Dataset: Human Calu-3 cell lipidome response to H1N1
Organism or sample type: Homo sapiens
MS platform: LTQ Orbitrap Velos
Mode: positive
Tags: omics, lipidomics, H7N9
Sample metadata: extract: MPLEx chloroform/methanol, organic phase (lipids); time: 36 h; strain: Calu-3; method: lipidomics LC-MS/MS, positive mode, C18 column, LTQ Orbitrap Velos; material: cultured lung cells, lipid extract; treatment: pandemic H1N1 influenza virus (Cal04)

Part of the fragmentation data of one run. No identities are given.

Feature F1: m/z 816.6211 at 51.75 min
757.6611	999
675.7532	373
631.7141	358
718.7874	290
184.1654	242
740.8391	202
798.7559	185
758.6323	168
630.7621	147
459.4131	134
632.6277	117
377.3947	68
726.6268	56
799.8303	48
621.6135	30
730.5410	26

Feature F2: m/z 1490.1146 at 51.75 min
732.5572	999
758.5997	974
772.6085	145
746.6008	141
915.5634	75
941.7153	56
1431.0652	55
733.5797	26
817.7666	20

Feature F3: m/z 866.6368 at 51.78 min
807.5455	999
683.5901	472
584.3473	407
848.6815	393
184.0551	197
569.5264	160
684.3741	148
397.2621	128
849.3300	122
861.2708	118
599.5067	113
623.3534	108
325.2076	100
768.6030	93
583.4908	90
626.3914	87
508.1963	85
696.6100	84
340.3409	79
423.4600	77
561.4357	73
609.6995	70
636.5540	68
781.6570	65
682.5662	65
805.5027	60
726.5801	52
734.6232	39

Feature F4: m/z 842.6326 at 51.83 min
184.0778	999
783.4825	130
824.7599	97
802.7065	61
782.4011	42
387.3478	29
755.4347	28
558.3076	28
784.4738	26
556.4878	22
810.8129	22
753.7065	21
657.6052	20

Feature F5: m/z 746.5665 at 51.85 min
746.5585	999
184.0402	268
729.9949	96
387.2400	79
621.7806	65
622.4950	62
465.4371	54
703.6556	50
645.6084	42
588.6082	24
635.4583	22
728.5140	20
324.9524	19
412.0465	9

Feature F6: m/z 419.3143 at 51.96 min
165.9440	999
363.3076	955
347.2859	925
391.1979	850
309.3007	769
265.2627	736
162.1792	594
123.0606	516
319.0231	415
274.1745	369
250.8860	128

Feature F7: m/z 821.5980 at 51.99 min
184.0729	999
638.4274	971
637.4232	168
765.3822	164
185.0765	109
723.5361	49
325.1588	45
766.3807	39
326.1605	21
125.0014	20

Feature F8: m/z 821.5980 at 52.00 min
638.4270	999
639.4706	447
763.5001	291
762.5330	166
637.5045	148
723.6017	136
184.0462	119
765.4788	50
803.6981	48
662.4961	39
636.7429	30
184.9785	30
633.5698	28
739.5443	27
764.5293	24
663.5662	23
761.4846	22

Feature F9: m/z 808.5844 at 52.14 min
183.9966	999
749.5522	951
748.6331	220
628.7022	166
625.6096	141
646.6985	81
522.5453	41
624.6857	32

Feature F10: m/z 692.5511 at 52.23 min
184.0416	999
185.0282	271
186.0987	111
451.5016	47
450.4869	30
452.4209	22
481.4734	22

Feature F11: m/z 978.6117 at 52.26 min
960.7136	999
784.7821	497
962.1265	447
806.8159	440
804.6736	405
918.6632	371
719.3976	358
847.3917	322
866.9166	287
925.9249	286
802.5999	284
860.5408	282
502.4946	276
942.6660	264
873.9067	262
489.5180	262
945.9030	257
641.3774	231
853.4221	227
748.6470	224
409.1988	218
309.2684	203
464.1360	192
947.3176	147
920.3291	142
674.3892	139
610.3170	136
460.3110	124

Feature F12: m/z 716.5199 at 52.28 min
184.0497	999
575.5173	108
576.5328	90
377.0416	84
698.1929	83
681.3462	82
379.1434	77
527.6127	67
619.7207	66
339.2783	58
477.4582	48
465.3591	47
504.5729	32
670.9841	30
185.0897	29
622.8533	29

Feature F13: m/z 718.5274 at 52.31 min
718.5280	999
184.0696	222
377.2379	178
687.2169	135
165.1150	131
699.6460	128
335.2917	101
673.5510	67
395.2964	60
185.0215	54
714.6890	50
505.3668	48
437.6658	26
228.9634	20

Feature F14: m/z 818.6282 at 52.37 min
184.0302	999
759.4397	107
800.6305	81
760.6160	51
720.6936	35
635.6077	30
465.5436	27
260.8705	23
550.2219	22
763.5150	21

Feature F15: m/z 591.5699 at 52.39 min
309.2524	999
253.2541	527
323.3457	234
169.0976	203
155.1417	197
281.1996	180
574.4585	176
321.3484	151
183.2175	109
123.0655	102
573.6205	80
535.3523	74
561.5682	64
579.7983	61
555.6138	60
547.5001	59
498.3561	58
383.4218	57
379.4631	57
228.1863	54
589.2723	49
147.0757	48
401.3626	45
559.4331	45
267.2114	44
127.0611	42
326.9693	41
467.2229	38

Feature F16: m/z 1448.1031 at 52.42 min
758.6277	999
690.6064	831
759.6270	456
691.6056	355
772.6375	184
704.6165	138
941.6971	85
773.7864	61
1390.1417	55
705.6799	52
1389.1550	40
716.7345	38
873.7441	34
942.7212	26
874.7913	25
732.8281	25

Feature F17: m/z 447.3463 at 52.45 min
289.1392	999
141.1061	516
307.2181	252
149.0449	58

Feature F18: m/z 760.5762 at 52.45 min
184.0662	999
185.0587	244
186.0579	103

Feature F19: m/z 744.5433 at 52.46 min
603.5742	999
184.0746	288
602.6231	160
685.5081	63
701.5137	59
601.5475	59
185.0421	50
604.3888	33
186.0814	21

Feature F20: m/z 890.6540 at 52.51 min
831.6003	999
872.6152	619
890.6638	584
707.6366	393
835.5283	213
808.5696	173
705.8005	104
604.7146	88
737.6901	74
674.4753	68
829.7076	67
820.4183	63
806.7791	63
834.4462	60
876.7330	59
736.6180	56
749.7678	56
548.5542	53
620.2938	51
690.5684	44
341.1321	43
802.6191	43
251.1510	41
298.9662	40
830.3334	40
462.3656	39
566.6611	38
589.4719	38

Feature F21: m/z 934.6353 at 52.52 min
879.5951	999
878.6511	407
875.8647	208
632.7502	129
916.5817	119
898.6849	107
823.5228	95
286.9474	90
749.9467	78
360.0840	75
674.7469	71
475.5476	65
619.3495	62
614.3561	60
896.5497	57
660.4844	56
835.6964	55
563.3549	55
607.2614	54
877.7402	53
886.6481	52
902.9414	51
605.7599	50
731.7529	48
917.6625	46
845.9501	43
465.3837	42
657.6810	41

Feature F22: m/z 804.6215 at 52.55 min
761.5807	999
745.2639	598
524.3169	543
663.4818	417
786.7478	238
664.6274	213
621.5500	185
466.1946	174
616.5211	163
373.2542	146
794.1462	120
184.1416	107
681.7408	99
522.4363	79
321.1686	73
651.6211	60
746.3228	51
762.9451	48

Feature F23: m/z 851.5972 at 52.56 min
753.5963	999
808.5421	867
792.5713	824
833.8358	606
666.7751	429
567.2688	314
767.4397	306
764.6207	259
394.4088	251
667.6844	208
580.5637	203
739.3782	185
822.6919	174
699.6700	168
815.5295	165
604.7396	165
736.7817	141
676.5664	136
587.4896	131
451.2846	127
707.5269	126
748.5078	119
765.5187	117
207.1631	116
834.8180	108
298.9235	99
821.3948	93
669.4205	84

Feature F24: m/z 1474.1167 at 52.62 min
784.6201	999
690.5571	743
716.6252	325
758.6653	294
798.7074	180
704.6436	106
967.6869	82
1415.1157	68
873.7159	49
691.2794	43
730.6990	41
772.6789	32
732.6025	32
783.7979	29
742.6476	29
941.7050	26
782.7041	25

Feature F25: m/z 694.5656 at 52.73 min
184.0728	999
185.0765	268
186.0773	120

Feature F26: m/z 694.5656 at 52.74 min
184.0092	999
185.0262	305
186.0715	158
677.4882	21

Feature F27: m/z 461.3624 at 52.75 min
206.1472	999
444.2781	774
405.3041	714
303.3219	492
415.4089	437
421.2777	391
413.6963	383
139.9511	339
430.3192	231
262.0586	186
289.2646	124

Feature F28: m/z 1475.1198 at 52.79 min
692.5841	999
784.5796	908
785.5837	235
759.6078	223
717.5674	215
691.5970	187
716.5657	172
798.6095	168
690.6422	157
758.6298	156
967.7675	139
706.6321	103
1417.0833	66
786.5887	60
760.5662	51
718.6632	49
799.6161	42
693.4999	33
730.5146	33
704.5406	33
875.6870	32
772.6990	30
968.7404	30
731.7133	29
773.6757	27
1416.1449	26
942.6871	25
705.6476	23

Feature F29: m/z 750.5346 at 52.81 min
365.2290	999
364.2670	908
386.2346	392
366.2247	355
732.5485	268
385.2474	237
387.2383	206
731.5416	178
609.5500	56
183.9927	54
266.3142	32
267.2204	24
185.0104	23

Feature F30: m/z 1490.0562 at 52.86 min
758.5531	999
732.5959	753
784.6858	588
706.6648	381
772.7035	339
705.6791	302
742.6399	289
743.6536	177
748.7131	176
601.6027	165
744.6046	144
746.7114	142
785.6537	141
720.8467	140
704.6068	139
716.4779	133
773.6760	104
1431.3357	99
968.6538	88
731.7703	87
747.7072	82
745.9941	67
759.6751	67
692.7062	62
1430.1769	61
1110.8894	59
798.8864	59
364.2025	57

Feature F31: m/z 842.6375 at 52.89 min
184.0497	999
657.6387	431
389.3219	268
783.6694	226
782.6328	224
824.6228	205
693.7660	87
376.3214	73
387.2385	66
834.3993	63
564.2535	59
600.2764	52
419.4704	43
826.3103	42
754.5498	42
586.5027	41
806.5963	39
701.6041	39
659.7178	35
789.0193	35
766.8054	32
688.6233	30
655.8756	30
810.8491	30
590.5813	26
745.4769	21

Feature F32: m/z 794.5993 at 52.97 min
184.0415	999
735.5479	973
185.0043	245
611.5551	195
794.6021	95
186.0682	71
653.6011	63
614.7797	33
736.1725	24
696.6302	23

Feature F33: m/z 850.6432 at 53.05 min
667.8331	999
763.5859	541
566.2710	472
791.4620	448
665.5391	374
752.6450	327
727.4089	313
819.8879	212
636.4438	192
832.7102	184
842.4965	184
528.4512	165
804.8917	146
754.0181	142
682.4054	141
712.5656	131
792.1611	130
566.9170	117
605.3166	116
563.9263	112
709.7253	111
833.7198	110
537.5336	104
612.6577	103
509.3711	100
775.5546	82
579.4702	78
700.5394	64

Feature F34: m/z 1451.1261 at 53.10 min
692.6326	999
758.6475	704
693.6180	367
759.6411	301
772.6649	151
706.6217	128
941.6869	117
773.6899	59
942.6627	52
707.7032	47
1391.1927	36
718.6680	33
1392.2295	31
732.6201	29
875.7408	21
746.6859	20

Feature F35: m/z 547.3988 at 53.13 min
435.4060	999
305.1847	633
529.6291	383
528.2823	218
164.8597	176
460.3730	170
488.2396	134
530.6555	121
290.0068	114
275.9138	113
273.1904	109
487.4061	92
505.5011	91
358.8917	63
223.9655	59

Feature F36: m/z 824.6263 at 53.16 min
765.4928	999
641.5464	788
726.7590	566
656.7293	424
416.9634	416
753.9839	384
488.2755	355
403.4771	274
559.2825	273
815.3474	270
484.2732	264
489.3646	219
662.6353	198
177.0400	171
283.3524	144
356.0416	125
788.3691	117
645.7790	115
463.4199	109
184.0849	104
766.7821	91

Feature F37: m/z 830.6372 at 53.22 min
771.5669	999
647.5660	440
184.0705	329
534.2612	204
685.6069	143
520.3397	129
690.7821	99
812.9855	88
521.2306	87
585.3901	87
535.1846	82
353.1324	79
519.4872	69
788.6552	53
532.3762	51
533.2700	49
546.0378	48
818.6040	47
184.8731	40
688.3129	38
628.4875	31
689.5065	29
591.0642	27
795.7201	24
566.2906	21

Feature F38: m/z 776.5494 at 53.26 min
390.4234	999
758.5382	834
391.4424	824
386.3563	540
184.0250	448
392.3391	376
635.5608	252
387.2910	207
310.3188	171
186.1179	166
518.4955	151
524.3715	124
578.5645	121
176.9137	109
740.8744	99
494.3643	83
510.4319	74
520.4006	70
192.0843	64
588.3972	53

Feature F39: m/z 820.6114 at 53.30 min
184.0068	999
185.0137	234
637.5283	103
186.0295	80
761.6799	44

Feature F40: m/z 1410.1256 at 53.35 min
692.5995	999
718.5952	944
693.5969	227
706.6190	173
717.5974	157
732.5989	151
716.6059	129
875.5814	92
901.6938	76
719.5907	54
1351.0350	53
694.5689	52
707.7017	40
731.6329	40
691.6771	39
900.7649	27
730.6618	21

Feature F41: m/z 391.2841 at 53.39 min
279.1657	999
148.9770	976
167.0933	238
260.9183	225
373.3240	157
277.2941	99
185.1806	96
295.9802	89
292.3433	77
364.7014	73
374.2578	62
375.3843	56
229.1786	55
168.2000	55
280.2279	31
336.0211	25
187.2383	25
327.9229	23

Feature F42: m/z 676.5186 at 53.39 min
312.2609	999
311.2577	619
313.2637	591
365.2639	152
364.2606	98
366.2667	92
535.5084	57
184.0731	44
267.2866	30
266.2836	29
340.2936	25
97.1014	24

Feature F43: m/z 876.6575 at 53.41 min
605.7009	999
794.7274	949
789.4628	923
691.6848	854
859.6447	555
817.6880	523
858.5656	438
735.7533	369
592.4944	333
748.5573	274
603.7202	268
778.5898	258
867.0042	239
738.8146	224
867.9291	210
329.8506	208
309.2985	204
773.7433	203
516.4517	195
462.4715	195
816.6781	193
693.7423	186
840.6541	182
709.5159	166
719.6421	159
640.1805	153
590.3269	144
790.4200	142

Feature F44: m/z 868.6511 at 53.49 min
809.6495	999
184.0774	513
630.7780	489
808.4907	412
478.4297	309
490.3853	274
494.2642	257
517.3994	249
745.4568	247
584.2585	246
798.6049	207
306.0080	199
627.5511	187
685.8983	165
550.4076	155
853.2219	147
587.2769	132
472.4390	122
771.8783	122
492.2642	107
540.5245	94
465.5300	91
865.2615	80
816.8888	71
783.5101	65
802.4885	65
305.1265	63
488.2686	44

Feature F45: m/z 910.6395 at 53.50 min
910.6461	999
850.7201	928
851.6217	801
893.0505	571
614.3977	461
269.3075	424
650.8875	417
601.4391	362
818.7719	351
504.4542	346
283.0903	340
594.4384	337
502.4482	331
505.7218	304
556.4574	263
488.4318	260
599.5350	244
699.4896	237
363.0403	234
793.6293	226
854.5277	225
790.4672	221
809.5669	217
856.6962	215
304.9855	207
608.6193	204
427.5097	193
775.6024	193

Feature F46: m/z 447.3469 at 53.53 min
289.1204	999
141.1087	570
307.2246	268
149.0412	29

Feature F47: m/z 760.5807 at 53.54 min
184.0153	999
185.0217	158
497.3336	69
742.9595	57
631.4729	48
206.9215	39
496.4341	38
423.4255	25
700.6260	24
186.1324	21
366.2795	20
494.2801	20

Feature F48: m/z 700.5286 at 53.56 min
700.5372	999
576.5808	269
682.4458	179
311.2935	140
600.6227	121
494.2191	107
627.6312	106
642.1803	90
680.1707	86
537.5148	59
421.1823	55
458.7251	52
524.8017	45

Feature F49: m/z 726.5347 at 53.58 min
365.2640	999
364.2946	674
366.2500	534
708.5674	338
362.3052	290
363.2923	208
361.2878	157
707.5875	47
667.5480	40
585.5817	38

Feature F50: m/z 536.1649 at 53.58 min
299.0612	999
281.0507	799
149.0447	595
415.0362	502
344.9760	227
359.0279	153
167.0551	125
221.0840	123
223.0633	111
341.0174	104
239.0947	66
326.9655	60
225.0425	41
147.0655	40
503.1070	28
355.0695	25

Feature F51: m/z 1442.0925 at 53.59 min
718.6683	999
719.7031	383
627.5725	303
768.6793	268
722.6505	267
576.5439	211
721.7765	179
1095.7465	178
1083.5835	161
717.8768	161
990.9354	143
601.6072	115
584.6399	111
725.3632	105
915.5447	102
577.5251	97
714.5255	96
1383.0905	93
720.8018	93
1166.5673	92
1406.4769	90
944.0076	85
690.6282	77
1440.5726	66
741.9931	66
732.6409	66
734.6422	61
692.5398	59
